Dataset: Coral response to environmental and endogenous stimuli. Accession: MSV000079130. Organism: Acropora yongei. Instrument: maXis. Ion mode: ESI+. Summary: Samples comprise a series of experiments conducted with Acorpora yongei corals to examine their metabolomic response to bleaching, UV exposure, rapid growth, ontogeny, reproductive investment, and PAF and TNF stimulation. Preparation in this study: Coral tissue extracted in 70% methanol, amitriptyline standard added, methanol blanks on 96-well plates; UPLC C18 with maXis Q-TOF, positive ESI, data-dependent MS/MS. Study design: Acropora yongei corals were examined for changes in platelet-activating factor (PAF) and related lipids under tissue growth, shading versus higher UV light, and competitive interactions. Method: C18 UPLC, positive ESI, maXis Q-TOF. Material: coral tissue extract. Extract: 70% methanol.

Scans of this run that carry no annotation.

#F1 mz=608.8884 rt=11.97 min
[125.039]=10;[129.985]=15;[135.004]=22;[135.030]=13;[149.048]=10;[158.965]=14;[172.990]=10;[200.955]=100;[223.095]=11;[226.952]=34;[250.162]=11;[252.927]=12;[268.961]=17;[270.980]=27;[336.926]=17;[337.928]=10;[355.117]=12;[514.861]=12

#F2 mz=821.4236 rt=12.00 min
[157.078]=16;[157.098]=19;[159.100]=19;[226.948]=31;[245.143]=18;[295.940]=21;[335.213]=17;[367.183]=18;[420.879]=27;[430.894]=17;[430.930]=17;[467.191]=17;[608.877]=27;[650.895]=20;[685.432]=100;[686.439]=69;[687.437]=21;[770.841]=17

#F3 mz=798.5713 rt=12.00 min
[121.089]=12;[136.063]=11;[136.112]=100;[158.966]=25;[174.934]=10;[184.074]=12;[211.090]=10;[218.922]=13;[226.950]=57;[294.939]=10;[327.951]=13;[333.961]=11;[336.927]=14;[472.917]=16;[489.870]=10;[491.948]=10;[546.912]=10;[685.423]=23

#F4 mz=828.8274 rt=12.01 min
[106.947]=16;[135.103]=15;[158.960]=18;[161.107]=15;[164.143]=100;[165.149]=38;[200.950]=20;[216.924]=15;[226.952]=67;[242.926]=14;[352.902]=26;[354.899]=14;[362.930]=21;[420.890]=18;[430.916]=25;[462.878]=14;[488.876]=16;[676.866]=14

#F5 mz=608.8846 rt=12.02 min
[129.990]=15;[135.004]=22;[136.049]=14;[158.965]=14;[197.971]=11;[200.952]=100;[201.956]=25;[218.964]=15;[226.951]=44;[231.059]=13;[265.963]=20;[268.941]=11;[268.965]=11;[270.979]=20;[336.927]=21;[338.935]=12;[543.327]=13;[574.843]=12

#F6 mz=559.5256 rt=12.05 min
[140.955]=8;[140.972]=9;[158.968]=14;[162.946]=9;[200.957]=9;[216.926]=16;[220.938]=9;[226.952]=27;[227.957]=9;[228.958]=10;[288.988]=9;[325.072]=9;[332.891]=8;[355.068]=11;[541.961]=8;[557.411]=10;[557.457]=9;[559.526]=100

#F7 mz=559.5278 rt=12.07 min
[90.975]=10;[137.006]=10;[158.965]=35;[159.967]=10;[200.948]=15;[204.927]=10;[208.949]=12;[216.919]=10;[218.917]=24;[226.950]=18;[270.980]=12;[277.141]=10;[285.012]=13;[293.197]=11;[298.926]=16;[417.364]=10;[557.484]=11;[559.519]=100

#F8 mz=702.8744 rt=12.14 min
[103.017]=5;[135.058]=5;[158.963]=25;[226.950]=100;[227.945]=5;[267.165]=4;[294.938]=25;[336.931]=5;[362.921]=33;[364.943]=5;[366.905]=4;[404.911]=5;[430.902]=13;[434.872]=5;[498.873]=4;[498.917]=4;[566.886]=5;[701.341]=5

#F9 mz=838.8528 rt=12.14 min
[158.961]=18;[191.124]=9;[226.951]=78;[294.934]=14;[324.960]=8;[326.890]=9;[354.883]=8;[362.921]=79;[364.916]=12;[430.909]=100;[431.911]=15;[434.672]=8;[498.898]=21;[499.891]=11;[566.880]=15;[567.888]=8;[634.868]=11;[637.871]=10

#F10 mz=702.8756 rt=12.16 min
[158.964]=14;[226.951]=100;[226.984]=3;[227.957]=12;[228.958]=3;[265.963]=3;[294.938]=15;[362.927]=24;[363.956]=3;[430.916]=13;[432.906]=3;[446.877]=3;[453.934]=3;[498.894]=3;[550.815]=3;[576.885]=3;[590.216]=3;[665.821]=3

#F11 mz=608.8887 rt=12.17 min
[107.964]=14;[129.983]=18;[135.007]=15;[193.081]=17;[197.979]=13;[198.966]=15;[200.952]=100;[226.948]=44;[229.965]=17;[265.967]=18;[268.949]=15;[336.927]=30;[369.268]=14;[378.903]=14;[385.877]=16;[489.837]=14;[605.437]=16;[606.414]=19

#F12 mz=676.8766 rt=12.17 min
[158.960]=36;[200.955]=39;[201.955]=17;[207.038]=17;[226.952]=56;[227.956]=17;[243.929]=18;[265.960]=21;[336.927]=100;[381.281]=16;[401.945]=16;[404.911]=79;[405.926]=17;[472.904]=46;[473.913]=17;[583.851]=16;[625.840]=18;[652.877]=17

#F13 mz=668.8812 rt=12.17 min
[178.080]=18;[200.951]=14;[226.953]=100;[227.951]=13;[249.145]=13;[265.952]=22;[333.932]=11;[362.928]=42;[363.938]=11;[430.919]=21;[431.909]=14;[432.920]=12;[453.180]=11;[498.925]=16;[500.874]=12;[634.845]=13;[635.867]=12;[667.358]=12

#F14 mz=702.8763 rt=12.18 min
[135.004]=3;[140.144]=3;[158.962]=9;[226.952]=100;[227.954]=8;[228.949]=3;[294.938]=18;[308.940]=4;[362.928]=23;[363.919]=6;[364.934]=3;[430.919]=9;[431.925]=5;[449.300]=4;[498.900]=8;[507.135]=3;[569.891]=3;[592.832]=4

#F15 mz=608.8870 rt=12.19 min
[200.954]=61;[201.961]=17;[226.949]=50;[243.940]=28;[251.129]=20;[265.729]=16;[265.962]=17;[270.976]=35;[336.929]=100;[337.935]=16;[362.931]=24;[401.938]=43;[404.916]=53;[406.942]=24;[430.906]=26;[430.939]=16;[472.901]=20;[534.870]=17

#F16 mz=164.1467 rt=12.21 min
[93.064]=18;[94.066]=21;[95.068]=14;[103.059]=15;[105.057]=14;[109.080]=16;[120.083]=29;[121.085]=16;[133.092]=15;[134.056]=16;[134.098]=82;[135.106]=100;[136.110]=33;[146.096]=14;[148.113]=28;[149.121]=22;[150.133]=16;[164.145]=32

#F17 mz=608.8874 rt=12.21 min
[135.006]=13;[158.966]=13;[195.977]=13;[197.085]=11;[200.952]=100;[226.952]=44;[228.953]=15;[230.941]=12;[270.982]=27;[290.899]=12;[299.069]=13;[336.926]=22;[381.295]=12;[441.163]=12;[446.895]=18;[474.903]=12;[572.341]=13;[606.635]=11

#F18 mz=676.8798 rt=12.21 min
[129.987]=18;[158.970]=17;[176.069]=19;[200.955]=35;[226.951]=50;[227.954]=35;[265.975]=19;[270.982]=32;[315.008]=17;[336.929]=100;[337.047]=20;[337.950]=23;[404.914]=68;[430.909]=29;[469.929]=30;[472.906]=30;[489.319]=19;[540.888]=25

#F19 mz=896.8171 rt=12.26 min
[135.001]=19;[158.965]=22;[226.950]=100;[327.213]=18;[333.932]=19;[352.885]=21;[362.923]=30;[364.921]=18;[420.883]=17;[423.004]=19;[430.907]=56;[472.901]=19;[488.876]=31;[490.880]=20;[540.913]=21;[692.823]=18;[713.553]=21;[802.815]=21

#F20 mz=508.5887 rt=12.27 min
[140.955]=83;[158.962]=68;[226.954]=62;[237.992]=62;[242.269]=68;[256.309]=88;[271.117]=100;[297.239]=70;[336.933]=77;[339.138]=94;[366.908]=70;[371.165]=70;[372.153]=86;[374.368]=67;[404.914]=62;[421.679]=79;[438.247]=77;[503.563]=71

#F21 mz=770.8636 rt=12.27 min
[140.147]=4;[158.966]=12;[184.075]=5;[208.942]=4;[226.953]=100;[228.945]=4;[265.992]=4;[294.941]=10;[362.928]=54;[381.298]=5;[427.130]=4;[430.918]=37;[430.993]=4;[431.922]=8;[498.903]=8;[614.089]=4;[634.862]=3;[638.834]=4

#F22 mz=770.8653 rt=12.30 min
[158.966]=12;[184.079]=15;[211.047]=5;[220.119]=5;[226.952]=100;[227.957]=7;[228.967]=5;[253.116]=5;[294.940]=28;[362.928]=56;[364.945]=5;[404.919]=6;[430.911]=61;[431.919]=8;[498.902]=13;[628.632]=5;[638.908]=5;[652.822]=6

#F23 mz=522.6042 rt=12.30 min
[103.053]=38;[135.006]=38;[158.961]=100;[200.942]=39;[217.071]=40;[226.951]=82;[253.978]=26;[254.285]=40;[270.316]=28;[270.981]=45;[301.216]=28;[344.869]=27;[362.944]=30;[366.894]=35;[387.309]=42;[440.163]=22;[504.302]=57;[520.583]=30

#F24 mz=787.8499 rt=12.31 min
[200.949]=35;[226.951]=100;[227.950]=24;[242.936]=27;[294.940]=23;[311.137]=25;[336.925]=25;[357.147]=22;[362.935]=57;[378.907]=34;[379.920]=29;[404.907]=25;[446.907]=43;[540.864]=25;[556.848]=27;[585.532]=24;[685.443]=24;[737.808]=22

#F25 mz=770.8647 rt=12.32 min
[150.120]=5;[158.964]=11;[184.071]=8;[200.954]=5;[226.083]=5;[226.950]=100;[228.947]=5;[243.949]=5;[270.971]=6;[294.938]=9;[317.148]=5;[362.922]=65;[363.944]=6;[430.915]=48;[431.912]=8;[498.901]=8;[566.849]=5;[702.855]=5

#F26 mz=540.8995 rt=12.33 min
[129.988]=31;[132.989]=35;[135.002]=25;[197.972]=22;[200.951]=100;[201.951]=14;[208.945]=13;[226.948]=20;[265.960]=16;[311.998]=15;[336.919]=16;[337.130]=19;[339.132]=13;[383.871]=15;[475.279]=15;[538.470]=15;[539.246]=14;[539.288]=20

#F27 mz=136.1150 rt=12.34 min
[91.057]=12;[92.053]=5;[103.054]=14;[104.048]=5;[106.066]=34;[107.060]=5;[107.077]=6;[108.067]=6;[117.058]=5;[118.063]=6;[119.076]=8;[120.042]=4;[120.080]=79;[121.088]=100;[122.088]=15;[134.095]=18;[134.126]=6;[136.113]=43

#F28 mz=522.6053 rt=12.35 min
[158.966]=34;[160.975]=44;[184.978]=33;[193.080]=40;[200.951]=28;[201.013]=32;[216.926]=58;[226.954]=39;[268.051]=29;[270.297]=33;[276.917]=53;[278.134]=34;[303.196]=40;[310.927]=30;[362.953]=31;[366.895]=31;[520.298]=33;[520.582]=100

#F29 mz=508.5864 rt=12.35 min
[107.968]=47;[129.986]=50;[135.010]=63;[135.047]=53;[158.965]=100;[170.958]=46;[230.927]=44;[244.949]=41;[256.287]=55;[271.962]=44;[282.008]=46;[282.319]=47;[294.943]=35;[370.901]=37;[419.200]=42;[461.344]=46;[505.318]=36;[506.322]=39

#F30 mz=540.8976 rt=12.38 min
[129.989]=9;[135.001]=11;[145.073]=12;[158.962]=9;[174.955]=14;[179.070]=11;[197.982]=9;[199.983]=10;[200.953]=100;[230.934]=9;[244.919]=9;[265.952]=12;[267.112]=11;[283.341]=11;[284.884]=10;[336.907]=11;[471.369]=11;[497.380]=10

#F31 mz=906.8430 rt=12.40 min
[158.964]=13;[226.951]=78;[265.957]=9;[268.928]=9;[294.935]=15;[343.110]=9;[362.927]=37;[364.923]=9;[405.902]=10;[430.913]=100;[450.281]=9;[472.967]=8;[498.899]=74;[500.896]=8;[566.880]=55;[624.858]=9;[634.887]=18;[702.857]=12

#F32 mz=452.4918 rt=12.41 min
[117.111]=89;[123.049]=77;[129.995]=94;[158.965]=77;[189.087]=70;[189.145]=69;[200.962]=83;[218.129]=73;[226.955]=66;[230.933]=64;[247.133]=84;[256.262]=100;[313.086]=64;[313.139]=73;[317.099]=89;[343.125]=84;[385.186]=78;[450.293]=67

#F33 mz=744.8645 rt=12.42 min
[135.000]=18;[158.964]=44;[200.955]=49;[226.955]=64;[336.926]=31;[362.919]=34;[404.918]=38;[405.919]=39;[430.911]=31;[472.908]=100;[473.884]=24;[474.933]=32;[522.561]=20;[537.924]=18;[540.889]=46;[560.150]=18;[608.903]=24;[634.881]=24

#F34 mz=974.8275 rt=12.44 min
[158.965]=18;[226.949]=92;[294.929]=15;[362.925]=22;[404.908]=13;[430.911]=100;[431.940]=12;[455.307]=13;[498.900]=31;[499.918]=13;[500.912]=13;[566.882]=57;[568.904]=17;[634.872]=36;[702.858]=22;[702.900]=31;[770.838]=23;[770.885]=13

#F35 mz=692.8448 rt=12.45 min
[129.984]=19;[135.003]=19;[158.963]=29;[200.955]=44;[216.926]=28;[226.952]=100;[227.953]=21;[233.070]=16;[243.950]=19;[277.123]=16;[354.941]=17;[362.927]=29;[406.947]=19;[430.917]=18;[440.319]=16;[468.855]=16;[496.876]=23;[503.347]=24

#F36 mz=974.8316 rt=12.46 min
[226.950]=72;[227.946]=20;[294.937]=24;[310.280]=18;[362.922]=54;[405.907]=18;[430.914]=100;[431.911]=16;[498.905]=75;[551.038]=17;[566.886]=77;[567.888]=19;[634.880]=63;[702.865]=44;[706.145]=19;[770.831]=22;[805.784]=18;[928.757]=20

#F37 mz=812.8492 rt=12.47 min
[134.092]=16;[150.127]=100;[200.954]=27;[226.949]=46;[270.960]=19;[294.961]=24;[362.926]=46;[404.901]=33;[406.957]=20;[422.877]=16;[430.914]=17;[432.289]=17;[469.925]=19;[472.900]=30;[498.889]=37;[540.895]=24;[541.900]=20;[676.938]=18

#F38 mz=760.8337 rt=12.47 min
[158.967]=19;[215.034]=19;[216.921]=19;[219.066]=20;[226.953]=100;[268.965]=19;[284.911]=19;[289.907]=21;[294.935]=19;[327.033]=19;[336.926]=26;[352.897]=45;[354.890]=20;[363.914]=25;[420.889]=27;[430.911]=49;[522.609]=19;[608.854]=29

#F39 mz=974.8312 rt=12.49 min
[150.119]=17;[158.966]=16;[200.948]=15;[226.951]=63;[242.927]=23;[362.931]=16;[430.915]=100;[472.919]=15;[498.905]=46;[499.921]=28;[566.884]=89;[566.964]=15;[568.899]=16;[634.879]=23;[635.889]=21;[638.850]=16;[702.874]=53;[772.121]=15

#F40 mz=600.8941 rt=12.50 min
[135.004]=9;[158.967]=14;[160.974]=9;[174.937]=10;[200.960]=11;[201.956]=12;[226.950]=100;[242.931]=9;[336.912]=9;[359.224]=10;[362.925]=26;[376.912]=10;[404.143]=13;[430.914]=17;[462.859]=10;[498.902]=13;[597.610]=9;[597.907]=11

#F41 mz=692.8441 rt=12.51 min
[158.967]=40;[162.055]=23;[200.957]=20;[216.927]=21;[226.955]=100;[227.959]=18;[270.977]=16;[294.943]=24;[331.232]=16;[336.935]=33;[352.891]=21;[362.930]=18;[363.937]=15;[409.099]=16;[421.239]=16;[502.891]=18;[550.830]=17;[569.354]=15

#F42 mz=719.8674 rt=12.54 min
[200.940]=17;[200.960]=19;[226.955]=100;[310.931]=16;[312.980]=17;[313.045]=16;[347.137]=17;[362.935]=32;[379.919]=26;[420.883]=33;[430.913]=27;[431.927]=16;[447.912]=34;[448.871]=19;[498.905]=21;[498.916]=18;[584.894]=18;[649.544]=16

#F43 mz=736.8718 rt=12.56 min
[91.996]=19;[135.004]=18;[158.966]=21;[216.925]=16;[226.950]=100;[270.965]=21;[336.926]=15;[362.924]=21;[418.938]=16;[430.909]=35;[489.858]=15;[498.909]=36;[553.836]=16;[588.849]=17;[689.486]=17;[702.854]=27;[703.848]=17;[708.920]=16

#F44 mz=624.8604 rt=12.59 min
[158.967]=35;[197.962]=17;[203.001]=18;[216.922]=47;[218.926]=16;[226.952]=100;[230.934]=18;[271.050]=17;[276.271]=25;[294.938]=18;[308.880]=19;[404.927]=19;[408.894]=18;[416.848]=20;[420.880]=18;[550.452]=17;[622.471]=25;[623.360]=18

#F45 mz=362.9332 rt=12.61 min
[90.974]=14;[104.971]=14;[119.083]=19;[148.104]=15;[149.121]=12;[150.134]=7;[158.965]=100;[160.109]=7;[179.148]=17;[213.087]=13;[226.953]=17;[230.062]=9;[232.059]=15;[240.060]=8;[242.049]=9;[279.117]=12;[345.236]=21;[360.254]=9

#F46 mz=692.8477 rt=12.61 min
[158.963]=71;[176.978]=16;[200.959]=19;[216.921]=48;[218.916]=32;[226.951]=100;[227.960]=17;[237.140]=19;[270.988]=16;[352.898]=16;[354.885]=20;[362.932]=16;[379.943]=17;[421.918]=22;[431.919]=20;[477.357]=16;[493.099]=19;[556.389]=22

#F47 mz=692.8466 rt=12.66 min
[131.097]=18;[158.967]=39;[175.066]=17;[200.953]=23;[216.920]=37;[226.950]=100;[230.931]=17;[265.963]=21;[270.982]=25;[311.294]=20;[336.925]=21;[350.033]=20;[352.893]=34;[362.930]=44;[379.907]=17;[540.894]=19;[657.880]=17;[689.489]=19

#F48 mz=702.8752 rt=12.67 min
[158.965]=14;[226.950]=100;[227.954]=9;[228.955]=5;[241.095]=3;[253.805]=3;[294.937]=20;[295.949]=3;[359.884]=3;[362.925]=34;[363.929]=5;[405.890]=3;[430.918]=14;[453.283]=3;[537.488]=3;[544.942]=4;[566.898]=3;[574.160]=3

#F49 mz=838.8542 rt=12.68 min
[90.975]=8;[140.957]=7;[158.964]=17;[175.120]=8;[226.950]=87;[227.952]=7;[294.938]=22;[304.889]=7;[362.924]=64;[363.931]=15;[430.910]=100;[431.902]=11;[431.930]=12;[433.906]=7;[498.903]=29;[498.957]=8;[566.886]=16;[567.902]=9

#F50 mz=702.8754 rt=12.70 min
[120.988]=3;[158.964]=12;[161.015]=3;[226.950]=100;[227.955]=3;[228.954]=4;[238.952]=3;[248.164]=3;[270.978]=3;[294.935]=11;[295.940]=3;[362.922]=20;[363.916]=4;[430.913]=11;[432.921]=3;[434.889]=3;[498.906]=3;[670.936]=3

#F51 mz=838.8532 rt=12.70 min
[90.977]=9;[158.965]=9;[216.924]=11;[226.949]=87;[265.956]=16;[294.938]=27;[294.986]=9;[362.920]=63;[401.949]=9;[430.912]=100;[431.913]=12;[432.911]=13;[447.900]=9;[498.901]=35;[499.910]=12;[566.888]=20;[567.881]=9;[636.880]=10

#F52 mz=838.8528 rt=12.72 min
[158.966]=7;[173.083]=9;[174.941]=6;[200.948]=7;[226.949]=100;[294.936]=25;[336.910]=8;[349.025]=7;[362.924]=81;[430.908]=91;[431.920]=10;[481.045]=7;[493.049]=7;[498.896]=29;[566.882]=9;[570.084]=9;[634.872]=9;[812.918]=8

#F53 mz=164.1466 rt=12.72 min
[91.051]=7;[106.068]=12;[108.069]=13;[117.064]=10;[120.081]=57;[121.087]=11;[122.063]=9;[130.072]=16;[133.081]=27;[134.096]=100;[134.130]=15;[135.103]=77;[136.106]=36;[147.080]=8;[147.099]=27;[148.111]=24;[149.079]=14;[149.118]=14

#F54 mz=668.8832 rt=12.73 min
[129.995]=12;[158.961]=27;[226.951]=100;[227.954]=22;[265.966]=16;[281.700]=15;[294.928]=16;[362.930]=51;[394.884]=13;[396.921]=19;[404.899]=15;[430.916]=19;[464.880]=13;[472.935]=15;[473.953]=14;[540.897]=13;[566.885]=44;[638.858]=12

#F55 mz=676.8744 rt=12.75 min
[171.145]=17;[200.950]=20;[226.953]=67;[242.928]=15;[268.932]=16;[270.972]=34;[336.922]=100;[362.922]=16;[404.911]=61;[469.932]=17;[472.900]=60;[474.912]=20;[475.935]=17;[476.938]=17;[510.884]=18;[540.881]=29;[582.896]=20;[648.902]=15

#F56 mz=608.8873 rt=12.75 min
[129.984]=9;[135.005]=12;[158.962]=20;[175.038]=10;[200.950]=100;[201.959]=11;[202.993]=10;[226.949]=35;[265.956]=20;[267.006]=12;[267.973]=10;[270.979]=20;[311.914]=12;[336.924]=11;[379.908]=13;[476.908]=10;[577.397]=10;[607.319]=10

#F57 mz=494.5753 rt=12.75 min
[90.977]=50;[156.933]=37;[158.962]=100;[175.143]=36;[226.939]=85;[226.960]=39;[297.120]=36;[339.184]=43;[349.178]=31;[357.171]=46;[359.152]=31;[360.122]=27;[372.009]=51;[372.036]=36;[415.236]=28;[459.392]=26;[467.222]=26;[478.500]=43

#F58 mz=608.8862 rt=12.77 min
[106.951]=8;[135.000]=14;[156.139]=8;[200.952]=100;[201.951]=8;[216.933]=9;[226.952]=21;[238.115]=10;[242.922]=16;[265.958]=25;[270.981]=15;[285.984]=10;[293.180]=9;[336.937]=16;[367.885]=9;[404.942]=8;[576.378]=8;[607.309]=9

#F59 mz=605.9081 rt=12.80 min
[129.987]=16;[132.988]=10;[158.965]=16;[198.969]=12;[200.952]=100;[226.954]=31;[227.951]=11;[265.964]=36;[268.944]=10;[278.074]=11;[290.003]=14;[327.055]=12;[336.922]=12;[366.892]=12;[488.838]=11;[535.197]=13;[540.829]=15;[546.802]=12

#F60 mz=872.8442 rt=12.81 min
[226.954]=100;[255.017]=15;[265.964]=16;[362.919]=21;[430.913]=29;[461.046]=14;[566.864]=24;[610.968]=13;[635.882]=12;[669.199]=12;[702.867]=14;[719.867]=15;[738.818]=12;[770.852]=13;[788.798]=15;[830.892]=13;[838.850]=21;[870.635]=12
